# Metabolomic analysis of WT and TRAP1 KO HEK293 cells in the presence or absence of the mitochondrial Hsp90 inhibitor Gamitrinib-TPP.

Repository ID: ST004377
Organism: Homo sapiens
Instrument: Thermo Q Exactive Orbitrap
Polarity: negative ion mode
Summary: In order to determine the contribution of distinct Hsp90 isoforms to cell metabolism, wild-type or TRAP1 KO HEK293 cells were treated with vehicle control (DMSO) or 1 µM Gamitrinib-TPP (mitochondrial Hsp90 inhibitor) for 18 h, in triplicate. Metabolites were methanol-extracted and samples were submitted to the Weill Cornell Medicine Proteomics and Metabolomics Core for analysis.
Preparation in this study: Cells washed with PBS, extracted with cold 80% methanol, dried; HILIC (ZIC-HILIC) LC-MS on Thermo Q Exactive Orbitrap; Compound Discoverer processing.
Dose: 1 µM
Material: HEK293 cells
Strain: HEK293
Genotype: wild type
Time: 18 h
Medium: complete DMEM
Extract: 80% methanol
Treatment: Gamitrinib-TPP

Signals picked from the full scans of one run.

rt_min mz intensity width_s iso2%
14.78 194.937 9.5e5 18 -
14.82 281.973 6.6e5 18 -
14.84 482.962 1.7e6 17 3
14.84 251.962 8.1e5 20 -
14.84 348.903 7.3e5 26 12
14.84 402.995 5.3e5 17 -
14.89 138.971 7.4e5 20 -
14.97 234.914 1.0e6 79 -
14.97 135.945 5.4e5 16 -
14.99 174.947 4.3e6 78 -
14.99 254.914 6.1e5 22 -
15.02 252.925 2.2e6 79 -
15.02 166.994 9.9e5 8 -
15.02 330.902 7.4e5 18 -
15.04 312.891 6.4e5 20 -
15.08 423.126 8.0e5 14 5
15.08 481.978 5.6e5 18 -
15.13 281.481 5.3e5 20 -
15.17 294.994 4.8e5 29 -
15.24 409.110 3.8e5 18 -
15.26 191.020 3.4e7 25 1
15.26 89.025 3.6e6 8 -
15.26 87.009 1.3e6 353 -
15.26 173.009 1.1e6 16 -
15.26 111.009 9.5e5 25 -
15.26 129.020 4.7e5 22 -
15.28 155.002 4.2e6 35 -
15.28 372.971 5.9e5 24 -
15.34 166.994 1.1e6 21 -
15.34 338.989 5.6e5 37 -
15.41 89.025 3.6e6 32 -
15.41 96.970 3.3e6 13 -
15.59 422.088 4.0e5 16 -
15.61 304.079 1.1e6 15 -
15.74 155.002 4.1e6 21 -
15.76 166.994 1.0e6 21 -
15.81 306.077 3.5e5 146 -
15.81 146.046 3.3e5 147 -
15.83 271.473 3.6e5 21 -
15.83 348.912 3.4e5 57 -
15.85 89.025 3.2e6 7 -
15.85 521.984 4.4e5 20 -
15.92 127.015 8.9e5 11 -
15.92 301.484 3.3e5 22 -
16.03 240.516 4.4e5 14 -
16.25 126.056 3.4e5 36 -
16.27 248.024 5.5e6 24 5
16.27 204.034 2.4e6 28 4
16.36 112.999 1.4e6 205 -
16.38 119.035 4.0e6 241 -
16.38 127.015 9.3e5 36 -
16.40 89.025 3.6e6 24 -
16.44 145.098 4.1e6 30 -
16.44 227.102 3.8e5 32 -
16.51 319.064 8.7e5 34 -
16.55 166.994 1.1e6 42 -
16.58 210.932 4.5e5 77 -
16.64 89.025 3.4e6 9 -
16.84 166.994 1.1e6 34 -
16.92 127.015 9.3e5 31 -
16.95 89.025 3.6e6 16 -
16.95 208.935 1.1e6 75 -
16.95 173.958 5.0e5 188 -
16.95 94.981 4.8e5 375 -
16.95 154.948 3.7e5 42 -
16.97 236.016 8.1e5 16 -
16.99 173.104 2.8e6 27 -
17.03 255.108 3.8e5 26 -
17.10 155.002 4.3e6 133 -
17.16 154.948 3.6e5 33 -
17.27 116.929 1.4e6 112 -
17.29 194.906 5.3e6 59 -
17.29 272.884 1.2e6 59 -
17.29 195.906 9.5e5 58 3
17.47 342.045 7.8e5 17 3
17.49 320.063 1.7e7 17 2
17.49 302.052 4.5e6 17 2
17.49 240.052 3.6e5 16 -
17.69 127.015 9.7e5 37 -
17.82 127.015 9.6e5 9 -
17.84 166.994 1.0e6 13 -
17.84 112.937 5.6e5 18 -
17.97 166.994 1.0e6 13 -
17.99 127.015 9.7e5 13 -
18.08 154.948 3.5e5 36 -
18.13 89.025 3.5e6 8 -
18.39 135.945 4.9e5 81 -
18.55 406.903 6.3e5 100 -
18.55 154.948 3.5e5 22 -
18.61 127.015 9.8e5 48 -
18.63 166.994 1.0e6 48 -
18.68 112.986 7.3e5 46 -
18.70 172.958 4.7e6 212 -
18.70 155.002 4.1e6 52 -
18.70 89.025 3.7e6 17 -
18.70 75.009 6.4e5 447 -
18.70 232.925 6.1e5 87 -
18.79 121.031 4.9e5 442 -
18.83 154.948 3.5e5 7 -
18.85 89.025 3.6e6 11 -
